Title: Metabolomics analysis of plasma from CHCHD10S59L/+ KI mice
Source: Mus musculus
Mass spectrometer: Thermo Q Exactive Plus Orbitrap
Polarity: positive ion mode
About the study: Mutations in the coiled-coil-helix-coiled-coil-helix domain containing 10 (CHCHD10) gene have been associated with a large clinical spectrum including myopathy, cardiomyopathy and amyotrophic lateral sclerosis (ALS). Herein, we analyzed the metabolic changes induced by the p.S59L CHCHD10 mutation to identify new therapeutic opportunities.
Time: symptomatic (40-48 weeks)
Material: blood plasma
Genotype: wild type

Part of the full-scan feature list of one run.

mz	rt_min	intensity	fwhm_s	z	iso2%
74.097	2.24	2.1e6	29	-	-
157.134	2.28	9.1e6	7	1	-
140.107	2.28	3.6e6	7	-	-
200.140	2.28	8.1e6	6	1	-
379.195	2.29	7.1e6	7	-	-
283.176	2.38	2.4e6	5	-	-
186.222	2.39	4.7e6	12	1	-
181.060	2.39	2.6e6	7	-	-
224.084	2.40	1.2e8	8	1	33
207.058	2.40	4.2e7	7	1	31
179.063	2.40	8.4e6	7	-	-
125.016	2.40	2.3e7	8	1	29
203.053	2.41	1.9e7	12	-	-
210.058	2.41	1.9e6	7	1	-
416.112	2.42	8.6e6	5	1	32
375.211	2.45	2.3e7	7	1	4
198.098	2.47	3.8e6	6	1	-
137.046	2.51	4.0e6	6	-	-
240.171	2.51	2.6e6	9	-	-
180.033	2.51	2.5e6	5	1	6
289.177	2.53	2.3e6	5	1	-
342.140	2.54	7.9e6	3	1	2
162.076	2.54	5.6e6	6	1	-
180.087	2.54	3.7e6	8	1	-
144.066	2.54	2.8e6	15	1	-
427.118	2.56	1.2e7	5	1	4
254.095	2.63	3.1e6	8	-	-
288.290	2.76	4.4e6	15	1	2
342.140	2.77	4.4e6	2	1	3
627.537	2.82	3.7e6	14	-	-
342.140	2.86	5.6e6	2	1	3
221.111	2.86	2.1e6	10	1	-
223.053	2.87	4.5e6	8	1	-
243.080	2.87	1.8e6	8	-	-
205.042	2.88	4.1e6	8	-	-
240.079	2.88	4.0e7	8	1	32
177.047	2.88	2.6e6	8	1	30
333.164	2.95	8.4e6	12	1	5
256.300	2.95	3.9e6	13	-	-
139.051	2.99	2.6e6	6	1	-
240.079	3.07	9.8e7	7	1	-
195.057	3.07	1.0e7	7	-	-
177.047	3.07	4.7e6	7	1	-
243.079	3.07	4.5e6	7	1	-
222.069	3.07	2.8e6	7	-	-
197.054	3.07	3.3e6	7	1	-
342.140	3.07	1.9e6	2	1	-
242.076	3.08	3.2e7	7	-	-
151.031	3.09	2.5e6	7	-	-
214.155	3.15	1.4e7	8	-	-
296.170	3.15	2.1e6	7	-	-
238.100	3.17	5.1e8	9	1	33
125.016	3.17	2.0e7	10	-	-
171.149	3.17	1.3e7	9	1	-
179.063	3.17	5.3e6	9	-	-
207.058	3.17	1.5e7	9	1	-
154.123	3.17	6.4e6	9	1	-
127.013	3.17	5.8e6	10	-	-
220.089	3.18	5.3e6	9	1	30
342.140	3.19	6.1e6	2	1	-
209.055	3.19	4.8e6	9	-	-
162.076	3.19	3.9e6	2	-	-
118.087	3.25	3.3e6	170	-	-
238.062	3.25	2.1e6	3	-	-
319.148	3.26	4.9e6	11	1	5
132.102	3.26	2.3e6	42	-	-
306.136	3.27	2.3e6	9	-	-
305.133	3.29	1.3e7	9	-	-
106.087	3.30	2.0e6	173	-	-
170.082	3.44	4.0e6	5	-	-
112.051	3.54	1.1e7	8	1	-
305.133	3.71	2.6e7	9	-	-
306.136	3.75	4.5e6	9	-	-
253.101	3.79	2.5e6	6	1	-
114.067	3.85	1.2e8	7	-	-
227.126	3.85	3.3e6	5	1	-
115.070	3.87	5.3e6	7	-	-
342.140	3.94	2.5e6	1	1	-
256.092	3.95	8.3e6	8	1	-
255.098	3.95	3.7e6	8	-	-
339.229	3.96	7.6e7	9	1	2
254.095	3.96	2.7e7	8	-	-
122.097	3.97	3.1e6	72	-	-
342.140	3.98	1.9e6	1	1	-
446.248	4.00	4.7e6	17	1	4
311.197	4.06	4.8e6	6	1	2
359.143	4.22	2.5e6	9	-	-
189.087	4.25	3.1e6	5	-	-
254.095	4.36	4.4e6	7	1	-
342.140	4.42	1.9e6	1	1	-
300.291	4.51	2.1e6	10	1	-
321.218	4.51	1.9e6	6	1	-
126.022	4.70	5.1e7	7	1	5
342.140	4.72	3.3e6	1	1	-
342.141	4.76	3.2e6	2	1	-
272.259	4.80	3.9e6	9	1	-
342.141	4.82	6.2e6	1	1	-
426.359	4.89	4.0e6	7	1	-
162.076	4.94	5.6e6	1	1	-
342.140	4.94	5.3e6	2	1	3
305.135	4.94	2.6e6	1	1	-
114.067	4.94	2.2e6	1	-	-
144.066	4.94	1.9e6	168	-	-
70.066	4.95	4.1e6	8	1	-
130.098	4.96	9.1e6	7	1	-
112.087	4.96	2.5e6	7	-	-
342.141	5.04	3.0e6	3	1	-
302.197	5.04	1.5e7	6	1	2
373.205	5.06	2.7e6	6	1	32
192.160	5.07	2.2e7	6	1	1
400.343	5.08	5.5e6	6	1	4
74.097	5.15	8.9e6	7	1	-
158.154	5.20	5.3e6	7	1	-
162.076	5.21	3.0e6	3	-	-
342.140	5.22	2.4e6	3	1	-
192.160	5.33	8.7e6	6	1	1
146.093	5.43	3.0e6	5	1	-
88.076	5.49	2.2e6	208	-	-
167.093	5.69	2.3e6	4	1	-
143.082	5.87	1.8e6	1	-	-
146.060	5.90	2.6e6	2	-	-
188.071	5.91	3.7e7	4	1	1
205.098	5.92	2.1e7	4	-	-
321.128	5.92	8.7e6	4	1	4
248.126	5.99	1.9e6	5	1	-
202.180	6.04	7.4e6	3	1	-
172.095	6.05	2.5e6	33	1	-
362.927	6.07	4.2e7	8	1	-
498.902	6.07	3.1e7	8	1	-
634.878	6.07	2.0e7	8	-	-
702.866	6.07	1.6e7	7	1	4
770.854	6.07	1.5e7	7	1	-
838.842	6.07	5.7e6	7	-	-
431.918	6.07	3.8e6	8	-	-
228.956	6.07	2.9e6	7	-	-
804.848	6.08	2.9e6	7	1	-
566.890	6.09	2.4e7	8	1	4
635.881	6.09	2.1e6	7	1	-
226.952	6.09	2.2e8	8	1	-
90.977	6.09	8.5e7	8	1	-
158.964	6.09	7.6e7	8	1	1
430.915	6.09	5.3e7	8	-	-
294.940	6.09	9.1e6	8	1	-
736.860	6.09	2.6e6	7	1	-
200.090	6.11	3.4e6	16	-	-
346.026	6.26	1.8e6	6	1	2
166.087	6.26	1.7e7	6	1	-
210.051	6.26	6.6e6	6	1	-
120.081	6.28	1.7e7	6	1	-
103.055	6.28	2.1e6	6	1	-
122.097	6.32	3.8e6	23	1	-
202.180	6.36	1.1e8	2	1	-
116.071	6.36	2.8e6	61	-	-
102.092	6.36	1.9e6	2	1	-
118.087	6.36	2.7e6	52	-	-
176.066	6.56	4.0e6	6	-	-
132.102	6.58	2.6e7	6	1	-
86.097	6.58	1.7e7	6	1	-
165.055	6.71	1.9e6	5	1	-
182.082	6.72	5.4e6	5	1	-
136.076	6.72	2.1e6	5	-	-
86.097	6.75	4.9e6	6	1	-
626.695	6.81	3.6e6	6	1	-
458.771	6.82	1.1e7	6	1	43
274.874	6.82	2.0e6	12	-	-
122.925	6.82	7.8e7	7	1	15
290.848	6.82	4.6e7	6	1	29
206.886	6.82	4.5e7	7	1	23
542.733	6.82	1.3e7	6	1	53
710.657	6.82	2.5e6	6	-	-
628.693	6.82	2.1e6	6	1	-
374.810	6.82	3.6e6	6	1	39
834.603	6.89	2.9e7	3	1	17
832.588	6.90	8.6e6	4	1	-
848.560	6.93	1.2e7	4	1	19
810.603	6.94	9.6e7	4	1	-
809.590	6.95	1.8e7	4	-	-
847.547	6.95	2.2e6	4	-	-
794.609	6.95	2.6e6	3	1	-
76.077	6.96	6.8e6	6	-	-
806.572	6.97	1.9e8	3	1	25
844.528	6.97	2.1e7	3	1	24
150.059	6.97	4.2e6	6	-	-
478.294	6.98	2.4e6	4	1	-
804.556	6.98	3.6e6	6	1	-
796.588	6.98	3.5e6	3	1	-
782.572	7.02	2.1e8	4	1	-
820.528	7.02	3.1e7	4	1	-
454.294	7.03	2.6e6	4	1	-
812.618	7.04	6.1e7	4	1	27
768.593	7.04	3.5e6	3	1	14
850.575	7.04	3.4e6	4	1	-
118.087	7.04	2.1e6	7	-	-
780.557	7.04	2.1e7	3	1	-
818.512	7.04	2.9e6	4	1	-
800.619	7.07	1.5e7	3	1	18
798.603	7.07	2.7e6	4	1	-
118.087	7.08	2.0e6	1	-	-
826.567	7.10	3.9e6	6	1	14
824.559	7.12	1.9e7	5	1	-
822.542	7.12	6.5e6	6	1	-
786.603	7.12	4.8e8	4	1	22
784.588	7.12	1.6e8	5	1	-
116.071	7.14	2.1e6	2	-	-
782.572	7.15	3.2e7	3	1	-
343.296	7.16	2.9e6	3	1	-
770.572	7.16	2.7e6	4	1	-
772.588	7.17	2.1e7	3	1	-
798.542	7.17	1.2e7	3	1	16
806.557	7.17	3.8e6	4	1	-
760.585	7.20	3.5e8	5	1	11
184.074	7.21	1.9e7	9	-	-
125.000	7.21	5.1e6	8	-	-
98.985	7.21	3.5e6	5	-	-
144.066	7.21	2.0e6	23	-	-
758.572	7.22	7.4e8	4	1	-
756.557	7.22	1.6e7	7	1	-
780.554	7.22	4.8e6	6	-	-
796.527	7.24	2.0e7	5	1	-
746.608	7.24	4.3e6	3	1	13
744.593	7.24	3.0e6	3	1	-
781.557	7.24	2.3e6	6	-	-
746.571	7.24	6.4e6	3	1	15
802.596	7.25	6.5e6	7	1	13
744.556	7.25	5.7e6	2	1	-
816.577	7.28	3.6e7	4	1	12
800.582	7.28	2.7e7	4	1	-
732.556	7.28	2.7e7	3	1	-
770.512	7.28	2.8e6	2	1	-
734.571	7.30	2.6e7	3	1	11
798.568	7.30	9.1e6	5	1	-
730.541	7.30	2.9e6	4	1	-
814.562	7.31	8.3e6	6	1	-
796.553	7.32	2.7e6	4	-	-
776.578	7.32	2.3e6	6	1	12
828.542	7.33	2.5e6	4	1	-
826.501	7.38	4.6e6	5	1	16
788.546	7.39	5.2e7	4	1	13
772.551	7.39	4.6e7	3	1	26
810.503	7.39	3.3e6	3	1	-
794.533	7.39	1.8e6	4	1	-
830.557	7.42	2.6e6	5	1	-
150.113	7.43	2.8e7	5	1	1
132.102	7.43	2.6e6	10	1	-
172.095	7.44	2.2e6	4	1	-
378.782	7.46	3.9e6	5	2	-
786.531	7.47	2.3e6	8	1	-
818.593	7.50	1.4e7	7	1	14
120.102	7.52	1.2e7	6	1	-
102.092	7.52	3.6e6	6	1	-
118.087	7.57	2.2e7	6	1	-
72.082	7.58	2.1e7	5	1	-
790.562	7.61	2.9e7	7	1	13
828.514	7.61	2.9e6	6	1	19
812.545	7.62	2.9e6	7	1	-
159.077	7.73	2.2e6	8	-	-
828.542	7.77	1.8e6	6	1	-
282.120	7.85	2.1e6	5	-	-
704.452	7.88	2.1e6	4	1	-
678.472	7.97	1.5e7	5	1	8
690.472	7.97	2.3e6	4	1	-
680.452	7.99	3.0e6	4	1	10
676.457	8.02	4.5e6	6	1	-
232.155	8.04	7.0e6	4	1	1
60.082	8.07	2.5e6	3	-	-
104.108	8.09	6.0e8	6	1	-
105.111	8.09	3.4e7	5	1	-
60.082	8.10	2.9e6	3	1	-
694.468	8.16	3.8e6	4	1	-
674.442	8.16	2.2e6	5	1	-
664.457	8.18	7.6e6	4	1	9
672.423	8.18	2.2e6	5	1	-
650.441	8.18	3.5e7	4	1	9
662.441	8.18	5.3e6	4	1	-
186.088	8.22	3.2e6	4	1	4
688.457	8.29	1.9e6	4	1	9
706.468	8.31	2.5e6	4	1	9
666.436	8.35	8.4e6	4	1	8
74.097	8.35	2.8e6	8	-	-
811.671	8.37	5.5e6	4	1	-
813.687	8.37	5.3e6	4	1	13
690.436	8.37	2.0e6	6	1	-
646.410	8.38	3.2e6	5	1	-
704.452	8.39	2.1e6	6	-	-
636.425	8.40	1.3e7	5	1	8
785.656	8.47	2.6e6	6	1	18
652.420	8.48	3.5e6	3	1	9
160.133	8.50	7.8e7	5	1	-
120.066	8.51	3.9e6	5	1	-
660.425	8.51	3.8e6	4	1	-
662.405	8.51	1.8e6	5	1	-
74.061	8.51	1.9e6	5	1	-
632.394	8.54	3.7e6	4	1	-
648.425	8.54	3.0e6	5	1	-
137.071	8.58	1.9e7	5	1	-
676.420	8.60	6.4e6	5	1	-
622.410	8.63	3.5e6	5	-	-
646.410	8.66	4.2e6	4	1	-
634.410	8.66	2.3e6	4	1	-
130.087	8.69	1.2e7	22	1	-
218.139	8.73	9.5e6	4	1	1
620.394	8.75	3.6e6	5	1	-
703.577	8.80	2.0e7	4	1	10
638.405	8.81	6.0e6	3	1	8
701.561	8.83	8.3e6	3	1	-
622.410	8.87	1.3e7	5	1	7
90.056	8.87	4.6e6	4	1	-
689.562	8.87	2.2e6	3	1	10
606.378	8.89	8.3e6	4	1	-
636.389	8.89	2.0e6	5	-	-
116.071	8.93	8.0e7	4	1	-
70.066	8.93	1.5e7	4	1	-
650.405	8.95	2.2e6	5	1	10
620.394	8.96	3.5e6	5	1	-
106.050	9.00	1.9e6	5	-	-
610.373	9.01	1.1e7	3	1	7
638.441	9.05	2.9e6	3	1	7
624.389	9.06	3.6e6	3	1	7
594.378	9.08	1.8e7	5	1	7
157.097	9.09	2.7e6	4	1	-
132.066	9.13	1.9e6	5	1	-
72.082	9.22	2.2e6	6	-	-
118.087	9.24	1.8e7	5	1	-
596.357	9.25	1.4e7	3	1	6
550.388	9.26	2.3e6	4	1	6
568.341	9.28	6.8e6	3	1	6
580.435	9.31	2.0e6	3	1	7
148.061	9.33	2.4e6	4	1	-
544.341	9.35	1.3e7	3	1	-
184.073	9.37	4.0e6	4	1	-
524.372	9.38	1.2e8	3	1	5
546.356	9.38	7.8e6	3	1	-
562.328	9.38	2.4e6	3	1	10
578.419	9.40	1.9e6	3	1	8
90.056	9.44	4.3e6	4	1	-
522.357	9.44	5.4e7	4	1	-
552.403	9.48	1.5e7	4	1	6
480.346	9.48	1.9e6	3	1	5
146.118	9.49	1.3e7	4	1	1
510.357	9.49	3.2e6	4	1	5
204.123	9.51	3.1e8	4	1	1
85.029	9.51	2.6e6	3	1	-
520.341	9.54	8.8e7	3	1	5
430.127	9.55	2.3e6	3	1	28
550.388	9.56	2.3e7	4	1	5
538.388	9.57	1.7e7	4	1	6
568.341	9.58	7.0e7	3	1	6
534.297	9.58	2.1e6	4	1	11
496.341	9.59	2.6e8	3	1	5
184.073	9.59	8.8e6	4	-	-
518.323	9.59	2.8e6	4	1	-
627.411	9.61	5.1e6	3	1	8
90.056	9.62	2.9e6	3	1	-
263.147	9.63	2.2e6	3	1	-
132.077	9.63	1.3e8	3	1	-
116.071	9.64	2.3e6	1	-	-
548.372	9.64	6.1e6	3	1	-
675.411	9.64	3.1e6	3	1	-
655.442	9.65	1.8e7	3	1	8
116.071	9.65	2.5e6	2	-	-
544.340	9.66	8.2e7	3	1	-
524.372	9.67	6.6e8	4	1	5
562.328	9.67	3.9e6	5	1	-
535.357	9.68	3.7e6	2	2	-
546.356	9.69	3.3e7	3	1	6
494.325	9.69	5.3e6	5	1	-
592.347	9.69	1.9e6	3	1	21
151.035	9.69	7.8e6	9	-	-
104.071	9.71	3.6e6	4	1	-
104.108	9.72	7.6e6	7	1	-
522.356	9.74	3.7e8	4	1	4
533.341	9.74	3.7e6	4	2	-
542.325	9.75	8.1e6	4	1	-
560.313	9.77	3.6e6	5	1	-
510.357	9.78	2.6e7	3	1	5
116.071	9.78	2.5e6	5	-	-
130.050	9.80	2.2e7	4	1	1
147.077	9.81	4.2e7	5	1	1
84.045	9.81	3.7e6	4	1	-
558.297	9.81	3.6e6	3	1	8
524.372	9.81	1.9e6	3	-	-
531.325	9.82	2.2e6	3	2	-
520.340	9.83	4.6e8	3	1	5
122.097	9.83	1.9e6	21	-	-
508.341	9.84	3.5e6	4	1	-
104.107	9.84	4.6e6	3	-	-
519.326	9.85	2.9e6	4	2	-
151.036	9.87	3.3e6	6	-	-
116.071	9.87	2.6e6	4	-	-
755.495	9.88	2.3e6	4	-	-
184.074	9.88	6.2e6	5	-	-
496.341	9.89	1.2e9	4	1	5
496.046	9.89	1.8e6	3	1	-
104.107	9.90	5.6e6	5	1	-
478.330	9.90	2.9e6	1	1	-
754.993	9.90	2.6e6	4	1	-
523.299	9.90	2.3e6	4	2	-
507.325	9.90	3.1e6	4	2	-
518.324	9.91	6.9e6	6	-	-
534.297	9.91	3.5e6	6	1	10
